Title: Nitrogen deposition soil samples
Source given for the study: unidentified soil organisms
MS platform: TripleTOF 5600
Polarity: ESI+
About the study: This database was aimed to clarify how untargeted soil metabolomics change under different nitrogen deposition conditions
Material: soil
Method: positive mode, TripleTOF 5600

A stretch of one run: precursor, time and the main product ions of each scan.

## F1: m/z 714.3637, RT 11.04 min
large [over 33%]: 696.644	714.361. medium [8 to 33%]: 163.078	307.127	381.390	383.397	385.335	386.345	401.352	402.342	414.376	415.376	429.391	432.394	669.647	678.568	696.604	696.679.

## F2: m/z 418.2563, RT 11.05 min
large [over 33%]: 46.069	111.045	129.055	201.114	401.219. medium [8 to 33%]: 101.064	183.101	209.121	329.164. small [up to 8%]: 55.063	83.051	85.104	135.083	147.080.

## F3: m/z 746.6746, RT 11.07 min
large [over 33%]: 384.328	401.353	665.597	701.617. medium [8 to 33%]: 549.489	683.610	746.673. small [up to 8%]: 285.241	339.284	355.301	702.640.

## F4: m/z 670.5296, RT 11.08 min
large [over 33%]: 388.359	591.485. medium [8 to 33%]: 304.256	346.310	386.355	652.571. small [up to 8%]: 80.049	227.128	264.226	304.271	339.244	388.400	425.335	634.547	634.578	634.590	635.555.

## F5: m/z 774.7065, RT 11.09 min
large [over 33%]: 701.616	774.697. medium [8 to 33%]: 74.098	384.336	401.359	665.576	665.603	665.638	683.598	685.626	693.631	729.651. small [up to 8%]: 358.306	384.320	667.618	683.636	701.651	756.602.

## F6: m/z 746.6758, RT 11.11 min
large [over 33%]: 401.350	665.592	701.614. medium [8 to 33%]: 384.324	683.601. small [up to 8%]: 355.294	367.298	693.649.

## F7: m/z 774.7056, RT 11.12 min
large [over 33%]: 74.099	384.332	401.353	665.591	665.620	693.623	701.623. medium [8 to 33%]: 355.302	412.348	429.382	683.592	697.564	697.644	729.681	739.570. small [up to 8%]: 105.072	683.619	729.653.

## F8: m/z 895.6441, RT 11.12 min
large [over 33%]: 195.037	701.629	895.640. medium [8 to 33%]: 665.585	683.610	701.605. small [up to 8%]: 116.967	134.983	152.987	384.323	401.351	665.611	701.657.

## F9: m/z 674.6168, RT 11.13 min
large [over 33%]: 358.312	384.326	639.581. medium [8 to 33%]: 355.310	375.336	401.351	657.579. small [up to 8%]: 102.128	105.068	136.065	209.188	340.259	639.629	657.481	657.554	662.476	662.505.

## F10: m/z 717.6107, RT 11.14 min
large [over 33%]: 384.326	663.587	665.599	681.605	701.630	717.615. medium [8 to 33%]: 105.069	355.297	399.342	401.346	417.355	640.575	664.580	668.624	683.608	699.596	700.602	701.608.

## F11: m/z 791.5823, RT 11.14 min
large [over 33%]: 702.651	723.577	723.610. medium [8 to 33%]: 195.036	384.331	429.390	684.601	702.629	723.668. small [up to 8%]: 723.634.

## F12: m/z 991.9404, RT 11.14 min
large [over 33%]: 673.669	991.948. medium [8 to 33%]: 691.674	791.574	973.948. small [up to 8%]: 100.110	409.413	973.887.

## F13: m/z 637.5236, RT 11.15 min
large [over 33%]: 619.609. medium [8 to 33%]: 334.242	352.251	355.366	364.352	381.384	602.476	620.491	637.533. small [up to 8%]: 100.113	191.192	338.343	569.460	584.479	592.493	619.547.

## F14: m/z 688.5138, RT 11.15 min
large [over 33%]: 670.617	688.515. medium [8 to 33%]: 164.091	343.015	357.067	388.348	653.578	671.660. small [up to 8%]: 384.330	385.333	387.339	401.345	431.088	432.089	603.524	652.589	653.627	671.628.

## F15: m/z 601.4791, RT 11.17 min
large [over 33%]: 280.299.

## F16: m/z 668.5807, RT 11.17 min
large [over 33%]: 650.561	668.584. medium [8 to 33%]: 387.340	401.353	402.356	650.632	650.653. small [up to 8%]: 105.076	106.072	277.221	294.243	382.387	385.335	386.334	386.352	403.360	633.514	650.531.

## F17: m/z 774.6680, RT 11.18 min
large [over 33%]: 774.666. medium [8 to 33%]: 384.326	665.603	693.634	701.623. small [up to 8%]: 74.097	105.074	401.345	464.385	516.399	577.514	665.577	667.605	683.578	683.626	685.597	715.663	729.666.

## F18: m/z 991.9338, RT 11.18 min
large [over 33%]: 673.647	774.658	991.943. medium [8 to 33%]: 464.384	645.645	691.673	973.925. small [up to 8%]: 147.114	673.606	673.705.

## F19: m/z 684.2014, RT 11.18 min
large [over 33%]: 341.017	355.067	429.087	684.196. medium [8 to 33%]: 73.048	147.064	207.030	221.084	266.998	281.049	400.982. small [up to 8%]: 295.104	324.984	326.969	385.323	475.006	489.052	666.601.

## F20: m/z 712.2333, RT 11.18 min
large [over 33%]: 667.662	712.227. medium [8 to 33%]: 207.034	221.081	281.060	341.013	341.030	355.058	355.075	381.395	523.464	645.620	649.636	666.643	676.576	681.661	694.573	694.608.

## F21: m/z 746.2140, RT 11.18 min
large [over 33%]: 384.327	665.596	701.618. medium [8 to 33%]: 401.353	683.609. small [up to 8%]: 355.300	367.302	669.623.

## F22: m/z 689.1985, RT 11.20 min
large [over 33%]: 73.049	221.087	342.023	344.018	356.092	357.067	358.070	359.058	431.079	432.090	433.078	434.092. medium [8 to 33%]: 207.037	223.083	343.013	346.014	360.052	375.344.

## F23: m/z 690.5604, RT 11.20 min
large [over 33%]: 690.555. medium [8 to 33%]: 359.086	432.083. small [up to 8%]: 145.071	195.041.

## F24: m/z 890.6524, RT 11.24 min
large [over 33%]: 550.553	568.565	744.606. medium [8 to 33%]: 298.311	568.534	726.575	744.581	744.639	890.660. small [up to 8%]: 190.102	190.115	316.323	560.539	568.624	830.650	837.621.

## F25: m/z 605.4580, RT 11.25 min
large [over 33%]: 177.127	178.130	207.106	263.166	309.243	605.464. medium [8 to 33%]: 135.114	208.109	237.223	264.163	291.228	476.234	532.309	588.486. small [up to 8%]: 67.056	79.059	95.083	121.066.

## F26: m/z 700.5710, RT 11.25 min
large [over 33%]: 384.327	665.598. medium [8 to 33%]: 400.331	401.355	682.625	683.599	683.624. small [up to 8%]: 282.273	297.281	355.297	382.300	385.330	402.358	664.578	664.591	664.623	665.536	682.586.

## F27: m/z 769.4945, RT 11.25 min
large [over 33%]: 195.005	384.317	724.444	769.494. medium [8 to 33%]: 161.132	194.997	195.011	401.337. small [up to 8%]: 95.084	105.075	580.577.

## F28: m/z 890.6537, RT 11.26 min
large [over 33%]: 550.558	568.570	744.597. medium [8 to 33%]: 190.108	726.576	890.643. small [up to 8%]: 270.277	532.537	532.575	547.470	560.526	708.596.

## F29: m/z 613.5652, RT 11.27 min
large [over 33%]: 358.303. medium [8 to 33%]: 145.062	357.069	375.335	605.540. small [up to 8%]: 80.055	163.084.

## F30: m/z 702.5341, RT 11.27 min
large [over 33%]: 666.601	667.614. medium [8 to 33%]: 384.329	385.332	386.344	401.354	402.357	403.365	684.610	685.624. small [up to 8%]: 105.070	131.086	355.300	356.305	639.583	702.533.
